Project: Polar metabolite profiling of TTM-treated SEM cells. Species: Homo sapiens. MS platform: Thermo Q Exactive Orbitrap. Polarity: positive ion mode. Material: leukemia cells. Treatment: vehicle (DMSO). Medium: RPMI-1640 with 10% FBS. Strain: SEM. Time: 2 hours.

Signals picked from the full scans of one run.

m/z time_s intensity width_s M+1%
520.510 85 7.0e5 18 53
81.506 85 6.6e5 23 -
760.513 85 6.3e5 13 -
690.543 85 6.2e5 25 -
561.391 85 6.2e5 15 -
778.538 85 6.1e5 15 -
577.386 85 6.0e5 15 -
554.177 85 5.7e5 14 55
84.397 85 5.7e5 18 -
223.064 85 5.7e5 15 -
87.735 85 5.6e5 31 -
852.555 85 5.4e5 12 50
89.842 85 5.2e5 18 -
717.592 85 5.2e5 10 -
740.524 85 5.1e5 22 54
87.176 85 4.7e5 20 -
721.593 85 4.5e5 26 -
679.511 85 4.5e5 17 -
820.584 85 4.4e5 13 -
864.634 85 3.4e5 36 -
732.487 85 3.4e5 8 -
372.102 85 3.3e5 9 -
86.952 85 3.2e5 12 -
866.639 85 3.2e5 20 -
776.612 85 3.2e5 21 -
84.395 85 3.0e5 24 -
84.732 85 2.9e5 26 -
764.560 85 2.9e5 12 -
89.954 85 2.8e5 13 -
449.338 85 2.8e5 13 -
92.733 85 2.7e5 10 -
672.273 85 2.6e5 8 -
802.669 85 2.5e5 6 -
90.290 85 2.5e5 6 -
556.443 85 2.3e5 7 -
78.503 85 2.1e5 7 -
570.459 85 2.1e5 17 -
82.727 85 1.8e5 13 -
87.286 85 1.7e5 7 -
805.557 86 6.5e5 12 -
799.641 86 5.6e5 22 63
743.543 86 5.5e5 18 -
90.066 86 5.4e5 18 -
463.132 86 4.7e5 9 -
824.618 86 3.9e5 21 -
503.338 86 3.8e5 11 -
828.554 86 3.7e5 15 -
678.472 86 3.5e5 23 -
728.523 86 3.1e5 17 64
90.065 86 2.9e5 17 -
740.560 86 2.8e5 24 -
785.654 86 2.5e5 36 -
82.955 86 2.4e5 5 -
92.732 86 1.8e5 13 -
81.170 86 1.7e5 9 -
717.563 88 8.0e5 24 -
702.541 88 7.8e5 59 -
728.559 88 6.1e5 40 50
811.671 88 5.2e5 35 -
664.529 88 4.9e5 14 -
81.505 88 4.1e5 25 -
692.523 88 3.5e5 23 -
482.406 88 3.3e5 39 -
470.070 88 3.3e5 22 -
822.601 88 3.1e5 17 -
89.841 88 3.0e5 25 -
312.326 88 3.0e5 14 -
87.734 88 3.0e5 40 -
89.617 88 1.8e5 13 -
480.158 88 1.8e5 9 -
796.585 89 9.7e5 20 42
820.620 89 9.6e5 20 -
81.393 89 8.8e5 25 -
716.524 89 8.5e5 22 50
78.175 89 7.6e5 31 -
84.619 89 7.5e5 32 -
840.650 89 7.4e5 31 56
84.284 89 7.4e5 22 -
87.510 89 7.1e5 31 -
678.508 89 6.6e5 20 -
779.578 89 6.2e5 25 64
842.666 89 5.6e5 37 53
78.173 89 5.0e5 35 -
125.000 89 4.9e5 16 -
664.459 89 4.1e5 18 -
779.542 89 3.6e5 13 -
556.305 89 3.5e5 24 -
78.286 89 3.4e5 28 -
389.112 89 3.0e5 18 -
155.107 89 2.3e5 87 -
572.336 89 2.3e5 14 -
90.290 89 2.3e5 11 -
82.952 89 2.2e5 14 -
84.731 89 2.0e5 16 -
82.950 89 1.8e5 13 -
81.618 89 1.7e5 10 -
720.553 90 9.6e5 25 45
532.305 90 8.1e5 22 -
742.576 90 7.1e5 18 37
846.668 90 6.8e5 59 -
676.455 90 5.9e5 14 46
343.154 90 5.4e5 15 -
297.083 90 4.3e5 16 -
388.213 90 4.0e5 18 -
729.593 90 3.7e5 22 -
369.352 90 3.5e5 16 -
207.175 90 3.4e5 16 -
761.518 90 2.8e5 18 -
415.275 90 2.8e5 14 -
158.166 90 2.6e5 120 -
82.956 90 2.5e5 6 -
87.174 90 2.4e5 21 -
636.424 90 2.1e5 8 -
89.952 90 1.8e5 13 -
775.547 90 1.6e5 16 -
754.538 91 5.8e5 21 -
822.637 91 5.0e5 23 -
691.548 91 4.8e5 17 -
650.440 91 4.5e5 15 -
693.563 91 3.4e5 28 -
810.681 91 3.1e5 41 -
87.621 91 3.0e5 22 -
179.107 91 2.3e5 21 -
79.841 91 2.2e5 13 -
78.504 91 1.7e5 11 -
90.514 91 1.7e5 6 -
235.170 91 1.6e5 8 -
689.559 92 7.0e5 29 -
411.286 92 4.7e5 15 -
554.288 92 4.3e5 25 -
764.598 92 4.1e5 32 -
429.290 92 4.1e5 16 -
443.305 92 3.6e5 15 -
436.320 92 3.5e5 14 -
817.653 92 3.4e5 36 -
358.368 92 2.5e5 53 -
383.218 92 2.1e5 13 -
312.189 93 3.3e5 10 -
393.188 93 2.8e5 10 -
197.118 93 2.4e5 28 -
508.305 95 6.3e5 23 -
550.352 95 5.9e5 24 40
466.176 95 5.0e5 14 -
502.042 95 4.7e5 14 -
732.610 95 4.4e5 23 -
401.208 95 4.2e5 11 -
482.325 95 3.5e5 25 -
143.107 95 3.2e5 10 -
380.192 95 3.0e5 17 -
634.409 95 2.9e5 23 -
368.265 95 2.3e5 24 -
533.352 95 1.8e5 18 -
253.180 96 8.4e5 17 -
373.176 96 7.7e5 18 -
352.161 96 7.6e5 14 -
356.244 96 5.7e5 13 -
502.294 96 5.5e5 26 -
531.292 96 4.6e5 21 -
87.622 96 4.2e5 30 -
445.247 96 4.2e5 24 -
473.266 96 4.1e5 31 -
293.196 96 3.3e5 21 -
123.081 96 3.0e5 54 -
125.096 96 2.9e5 23 -
522.321 96 2.7e5 14 -
109.101 96 2.6e5 63 -
392.255 96 2.3e5 9 -
449.150 96 2.1e5 7 -
504.309 96 2.0e5 13 -
82.956 96 2.0e5 17 -
526.295 96 1.9e5 11 -
118.065 97 8.1e5 26 -
395.293 97 6.4e5 16 -
845.657 97 6.4e5 33 -
195.102 97 6.2e5 15 -
329.006 97 5.6e5 25 -
369.239 97 5.5e5 15 -
105.034 97 4.5e5 23 -
528.273 97 4.0e5 18 -
316.212 97 3.4e5 13 -
756.587 97 2.6e5 38 -
345.275 97 2.2e5 18 -
87.092 97 1.7e5 7 -
239.128 98 7.2e5 15 -
153.091 98 4.8e5 16 -
211.181 98 4.0e5 99 -
286.202 98 3.7e5 18 -
463.365 98 3.2e5 20 -
480.310 98 3.0e5 21 -
544.341 98 2.9e5 24 -
384.296 98 2.7e5 25 -
336.311 98 2.6e5 41 -
260.165 98 2.5e5 20 -
101.060 98 2.4e5 15 -
237.149 99 5.4e5 18 -
608.393 99 3.5e5 28 -
255.159 99 2.6e5 17 -
183.138 99 2.2e5 13 -
826.632 99 2.2e5 9 -
225.149 99 2.2e5 10 -
346.223 99 2.1e5 15 -
284.186 99 2.1e5 7 -
272.186 99 2.0e5 22 -
394.353 99 2.0e5 13 -
191.165 100 4.5e5 43 -
327.228 100 4.0e5 14 -
378.988 100 2.7e5 36 -
283.154 100 2.3e5 23 -
269.139 100 2.2e5 8 -
546.357 100 2.1e5 21 -
211.097 100 1.8e5 25 -
267.159 101 6.5e5 22 -
266.076 101 3.9e5 31 -
330.228 101 2.9e5 15 -
286.249 101 2.9e5 53 -
428.276 101 2.1e5 61 -
309.228 103 8.5e5 43 -
253.144 103 4.3e5 14 -
181.123 103 4.0e5 18 -
285.170 103 4.0e5 23 -
239.165 103 3.5e5 22 -
209.154 103 3.0e5 28 -
314.233 103 2.5e5 18 -
190.050 103 2.2e5 99 -
424.364 103 2.2e5 44 -
193.159 103 1.6e5 28 -
266.175 104 6.4e5 23 -
205.159 104 5.3e5 20 -
181.086 104 2.6e5 18 -
356.015 104 2.1e5 31 -
220.134 104 1.8e5 12 -
781.594 104 1.6e5 24 -
648.630 105 5.2e5 23 -
295.212 105 4.4e5 40 -
207.160 105 2.3e5 28 -
163.133 105 2.2e5 28 -
337.104 105 2.1e5 25 -
195.138 105 2.0e5 6 -
520.335 106 2.5e5 15 -
144.175 106 2.3e5 101 -
371.327 106 2.2e5 32 -
214.181 106 1.7e5 50 -
310.231 106 1.6e5 17 -
343.223 107 4.3e5 33 -
758.601 107 1.9e5 10 -
114.037 107 1.9e5 12 -
526.433 107 1.9e5 40 -
802.670 107 1.5e5 7 -
730.576 108 9.3e5 58 42
497.344 108 4.2e5 25 -
476.308 108 2.9e5 20 -
972.736 108 2.5e5 42 -
494.326 108 2.5e5 24 -
250.063 108 2.3e5 30 -
141.139 108 1.4e5 7 -
244.191 109 7.3e5 34 -
336.110 109 5.9e5 27 -
237.170 109 4.5e5 56 -
787.667 109 3.7e5 51 -
847.673 109 3.5e5 62 -
649.633 109 2.5e5 20 -
240.233 109 1.8e5 28 -
208.170 109 1.8e5 42 -
198.186 109 1.6e5 30 -
211.170 109 1.5e5 56 -
388.255 111 4.7e5 29 -
432.281 111 3.8e5 18 -
309.127 111 3.6e5 32 -
269.186 111 2.4e5 30 -
291.253 111 1.8e5 83 -
308.280 111 1.5e5 86 -
343.296 113 7.9e5 34 -
229.199 113 2.8e5 60 -
448.364 114 2.5e5 38 -
226.160 114 1.9e5 79 -
401.349 114 1.7e5 27 -
313.176 114 1.7e5 89 -
367.180 114 1.7e5 24 -
154.991 115 2.1e5 21 -
175.123 116 1.6e5 69 -
327.202 116 1.5e5 17 -
344.228 118 4.6e5 39 -
181.170 118 1.6e5 32 -
473.085 118 1.5e5 13 -
227.184 119 1.9e5 27 -
344.299 119 1.6e5 27 -
113.060 119 1.2e5 5 -
284.186 119 1.1e5 7 -
101.060 120 1.5e5 9 -
96.081 120 1.2e5 13 -
281.196 120 1.2e5 15 -
177.074 120 1.1e5 6 -
274.275 121 1.6e5 81 -
123.117 121 1.3e5 16 -
302.244 122 3.4e5 30 -
468.391 122 1.5e5 65 -
802.670 122 1.2e5 10 -
460.072 123 3.8e5 22 -
289.249 123 1.4e5 8 -
254.175 123 1.3e5 28 -
365.208 123 1.1e5 5 -
255.171 123 9.5e4 9 -
223.154 124 1.3e5 47 -
789.547 126 1.3e5 5 -
368.265 126 1.2e5 28 -
112.087 126 1.2e5 8 -
290.269 127 2.5e5 155 -
236.048 127 1.5e5 20 -
222.149 127 1.3e5 7 -
628.539 127 1.3e5 15 -
414.007 127 1.2e5 13 -
85.076 128 6.0e5 7 -
193.144 128 2.9e5 30 -
91.054 128 2.0e5 24 -
887.564 128 1.7e5 13 -
114.037 128 1.3e5 13 -
220.134 128 1.1e5 16 -
315.265 129 1.6e5 45 -
461.064 129 1.6e5 14 -
282.280 129 1.4e5 12 -
706.683 129 1.3e5 24 -
300.202 130 4.6e5 32 -
427.096 130 1.9e5 12 -
799.604 130 1.8e5 13 -
212.129 130 1.6e5 16 -
225.160 130 1.6e5 17 -
207.150 130 1.3e5 12 -
603.536 130 1.2e5 9 -
743.542 130 1.2e5 12 -
270.218 130 1.1e5 12 -
767.577 130 1.1e5 9 -
228.160 130 1.1e5 24 -
285.181 130 1.0e5 17 -
230.248 130 9.8e4 15 -
195.138 130 9.4e4 12 -
283.175 131 3.2e5 51 -
310.249 131 3.1e5 29 -
503.107 131 2.1e5 22 -
388.394 131 1.6e5 37 -
225.197 131 1.5e5 53 -
365.208 131 1.1e5 7 -
252.160 131 9.7e4 8 -
251.176 133 4.0e5 25 -
212.165 133 2.4e5 14 -
330.124 133 2.2e5 15 -
266.223 133 1.7e5 27 -
302.197 134 3.6e5 23 -
193.134 134 2.7e5 134 -
224.029 134 1.9e5 19 -
247.167 134 1.5e5 34 -
733.621 134 1.3e5 14 -
166.123 134 1.2e5 36 -
445.053 135 3.4e5 16 -
135.102 136 3.0e5 64 -
154.991 136 1.7e5 7 -
152.107 136 1.4e5 59 -
273.254 136 1.1e5 17 -
174.149 137 2.3e5 52 -
400.245 137 1.1e5 45 -
384.296 140 1.2e5 25 -
222.032 141 4.8e5 21 -
256.176 141 4.5e5 46 -
287.233 141 2.6e5 27 -
468.976 141 2.3e5 30 -
369.352 141 1.6e5 37 -
198.113 141 1.5e5 58 -
365.009 141 1.4e5 12 -
284.207 141 1.2e5 13 -
184.170 141 1.2e5 27 -
326.244 141 1.2e5 5 -
207.160 141 1.1e5 17 -
723.515 141 1.1e5 13 -
198.149 142 2.1e5 99 -
202.054 142 1.9e5 22 -
446.994 142 1.6e5 12 -
240.143 142 1.2e5 38 -
209.013 142 1.0e5 35 -
658.082 142 9.9e4 7 -
183.150 143 1.6e5 47 -
227.184 143 1.3e5 7 -
512.417 143 1.1e5 19 -
115.095 143 9.6e4 6 -
180.102 144 1.6e5 59 -
267.171 144 1.5e5 32 -
225.160 144 1.3e5 30 -
237.160 145 1.4e5 22 -
182.082 146 5.5e5 49 -
332.311 146 3.1e5 68 -
212.150 146 2.9e5 17 -
568.993 146 2.9e5 21 -
123.092 146 1.9e5 86 -
252.189 146 1.3e5 34 -
335.342 146 1.2e5 31 -
796.585 146 1.1e5 7 -
136.063 146 1.0e5 10 -
414.007 146 9.6e4 20 -
75.055 146 9.3e4 7 -
362.370 148 3.0e5 64 -
332.315 148 2.4e5 44 -
169.134 148 1.9e5 45 -
